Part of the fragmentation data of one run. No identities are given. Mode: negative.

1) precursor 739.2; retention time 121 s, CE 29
Dominant (>50%): 708.2,716.9,717.7,730.1 | Intermediate (10-50%): 635.1,652.0,709.2,714.9,715.5,721.3,722.2,724.1 | Minor (<10%): 613.1,718.6

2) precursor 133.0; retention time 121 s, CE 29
Dominant (>50%): 132.9 | Minor (<10%): 114.8

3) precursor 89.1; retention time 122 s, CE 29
Dominant (>50%): 88.8 | Minor (<10%): 58.9

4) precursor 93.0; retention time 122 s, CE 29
Dominant (>50%): 92.7 | Minor (<10%): 59.9,60.9,73.9

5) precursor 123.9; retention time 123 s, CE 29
Dominant (>50%): 61.7,79.6 | Intermediate (10-50%): 123.8 | Minor (<10%): 91.9,103.8,104.9

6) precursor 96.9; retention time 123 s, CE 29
Dominant (>50%): 96.8 | Minor (<10%): 52.7

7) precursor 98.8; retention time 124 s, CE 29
Dominant (>50%): 98.8 | Minor (<10%): 54.8

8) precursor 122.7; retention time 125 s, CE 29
Dominant (>50%): 122.8 | Minor (<10%): 58.8,59.6,77.8,78.7,93.6,103.8,104.9

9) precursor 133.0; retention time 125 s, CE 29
Dominant (>50%): 132.9 | Minor (<10%): 114.8

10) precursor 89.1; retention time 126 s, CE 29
Dominant (>50%): 88.8 | Minor (<10%): 61.1,75.9

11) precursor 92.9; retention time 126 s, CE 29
Dominant (>50%): 92.8 | Intermediate (10-50%): 92.0

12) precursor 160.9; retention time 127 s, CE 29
Dominant (>50%): 116.8 | Intermediate (10-50%): 88.8,100.8,112.9,130.8,132.8,142.8,160.9 | Minor (<10%): 72.7,82.8,84.9,96.7,102.9,114.8

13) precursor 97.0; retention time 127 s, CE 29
Dominant (>50%): 96.7 | Minor (<10%): 52.8,79.0

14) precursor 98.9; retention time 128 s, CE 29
Dominant (>50%): 98.8 | Minor (<10%): 54.7

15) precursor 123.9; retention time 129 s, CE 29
Dominant (>50%): 61.7,79.7 | Intermediate (10-50%): 104.9,123.9 | Minor (<10%): 92.7,103.9,105.9

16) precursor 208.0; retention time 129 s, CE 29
Dominant (>50%): 164.0 | Intermediate (10-50%): 119.9 | Minor (<10%): 119.0,120.9,145.0,146.1,189.1,190.0,208.0

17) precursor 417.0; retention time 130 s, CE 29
Dominant (>50%): 208.0

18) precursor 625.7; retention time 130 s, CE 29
Dominant (>50%): 415.4 | Intermediate (10-50%): 414.6,416.4,606.4 | Minor (<10%): 207.0,208.3,372.2,413.6,417.3,490.7,565.4,607.2

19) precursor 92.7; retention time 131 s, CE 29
Dominant (>50%): 92.8 | Minor (<10%): 60.9,72.8,73.9

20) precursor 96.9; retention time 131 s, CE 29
Dominant (>50%): 96.6 | Minor (<10%): 52.8

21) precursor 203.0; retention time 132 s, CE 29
Dominant (>50%): 158.9 | Intermediate (10-50%): 115.9,141.9 | Minor (<10%): 160.0,173.0,185.9,203.0

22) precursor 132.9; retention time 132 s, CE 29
Dominant (>50%): 133.0 | Minor (<10%): 114.9

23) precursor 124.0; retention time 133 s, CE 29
Dominant (>50%): 61.7,79.7 | Intermediate (10-50%): 78.9,123.9 | Minor (<10%): 62.7,103.8,104.9,105.9

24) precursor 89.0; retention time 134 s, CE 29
Dominant (>50%): 88.8 | Minor (<10%): 75.9

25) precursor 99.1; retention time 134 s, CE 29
Dominant (>50%): 98.7 | Minor (<10%): 54.7

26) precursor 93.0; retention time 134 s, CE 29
Dominant (>50%): 92.7 | Minor (<10%): 72.0,75.9

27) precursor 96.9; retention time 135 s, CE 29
Dominant (>50%): 96.6 | Minor (<10%): 52.7

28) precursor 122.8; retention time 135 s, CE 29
Dominant (>50%): 122.8 | Minor (<10%): 58.9,59.7,77.8,78.9,93.1,94.0,95.1,104.8

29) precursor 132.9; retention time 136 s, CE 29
Dominant (>50%): 132.9 | Minor (<10%): 115.0

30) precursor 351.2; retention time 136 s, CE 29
Dominant (>50%): 249.0 | Intermediate (10-50%): 112.8,175.0,231.0,333.2 | Minor (<10%): 100.9,250.1,267.1,291.1,315.2,334.2

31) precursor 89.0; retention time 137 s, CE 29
Dominant (>50%): 88.8 | Minor (<10%): 74.9

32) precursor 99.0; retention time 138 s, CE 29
Dominant (>50%): 98.8 | Minor (<10%): 54.6

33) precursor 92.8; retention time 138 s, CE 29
Dominant (>50%): 92.8 | Minor (<10%): 74.1

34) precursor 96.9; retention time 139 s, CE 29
Dominant (>50%): 96.7 | Minor (<10%): 52.7

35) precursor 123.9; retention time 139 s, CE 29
Dominant (>50%): 61.7 | Intermediate (10-50%): 79.2,79.8,123.8 | Minor (<10%): 104.1,104.8

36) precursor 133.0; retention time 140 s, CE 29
Dominant (>50%): 132.9 | Minor (<10%): 114.9

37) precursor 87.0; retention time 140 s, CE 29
Dominant (>50%): 86.7 | Minor (<10%): 85.7

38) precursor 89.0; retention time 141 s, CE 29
Dominant (>50%): 88.8 | Minor (<10%): 70.9

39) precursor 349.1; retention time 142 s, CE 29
Dominant (>50%): 249.0 | Intermediate (10-50%): 267.1,331.1 | Minor (<10%): 112.9,174.9,231.2,250.2,268.2

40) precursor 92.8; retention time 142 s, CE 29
Dominant (>50%): 92.9 | Intermediate (10-50%): 91.8

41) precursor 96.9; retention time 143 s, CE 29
Dominant (>50%): 96.7 | Minor (<10%): 52.7

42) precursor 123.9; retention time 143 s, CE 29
Dominant (>50%): 61.8,79.7 | Intermediate (10-50%): 123.8 | Minor (<10%): 59.7,91.9,92.8,103.7,104.8

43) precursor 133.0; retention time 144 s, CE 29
Dominant (>50%): 133.0 | Minor (<10%): 88.9,114.9

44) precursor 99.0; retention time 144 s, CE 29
Dominant (>50%): 98.6 | Minor (<10%): 54.8

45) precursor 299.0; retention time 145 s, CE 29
Dominant (>50%): 118.8,178.9 | Intermediate (10-50%): 88.8,100.8,112.9,130.7,142.9,160.8 | Minor (<10%): 87.0,124.8,148.9,280.3,281.2

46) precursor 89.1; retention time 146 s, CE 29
Dominant (>50%): 88.7 | Intermediate (10-50%): 87.7

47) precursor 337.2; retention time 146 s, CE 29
Dominant (>50%): 190.9 | Intermediate (10-50%): 172.9 | Minor (<10%): 163.0

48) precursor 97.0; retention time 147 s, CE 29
Dominant (>50%): 96.7 | Minor (<10%): 52.8

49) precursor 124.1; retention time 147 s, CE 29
Dominant (>50%): 61.8,79.8 | Intermediate (10-50%): 79.0,123.9 | Minor (<10%): 91.7,103.9,104.9

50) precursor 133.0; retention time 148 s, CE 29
Dominant (>50%): 132.8 | Minor (<10%): 114.8

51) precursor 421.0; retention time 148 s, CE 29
Dominant (>50%): 277.0 | Minor (<10%): 319.1

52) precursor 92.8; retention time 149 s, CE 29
Dominant (>50%): 92.8 | Minor (<10%): 59.9,61.0

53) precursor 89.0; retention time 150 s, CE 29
Dominant (>50%): 88.9 | Intermediate (10-50%): 88.0

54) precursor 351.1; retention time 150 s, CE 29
Dominant (>50%): 249.0 | Intermediate (10-50%): 333.1 | Minor (<10%): 112.9,175.0,231.1,250.2,267.2

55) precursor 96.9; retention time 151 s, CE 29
Dominant (>50%): 96.8 | Minor (<10%): 52.7

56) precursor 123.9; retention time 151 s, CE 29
Dominant (>50%): 61.7,79.7 | Intermediate (10-50%): 79.0,123.7 | Minor (<10%): 59.7,91.8,103.7,104.9,105.8

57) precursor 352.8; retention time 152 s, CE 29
Dominant (>50%): 191.0 | Minor (<10%): 249.1

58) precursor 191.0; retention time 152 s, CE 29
Dominant (>50%): 175.9 | Intermediate (10-50%): 190.9 | Minor (<10%): 176.9

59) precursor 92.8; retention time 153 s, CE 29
Dominant (>50%): 92.7 | Minor (<10%): 61.9,71.9,78.9

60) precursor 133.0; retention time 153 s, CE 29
Dominant (>50%): 133.0 | Minor (<10%): 88.9,114.8

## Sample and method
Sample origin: Nicotiana tabacum
This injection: method: LC-MS negative ion mode, Thermo LTQ; strain: White Burley; material: leaf
Project: M-CMV infected Nicotiana tabacum
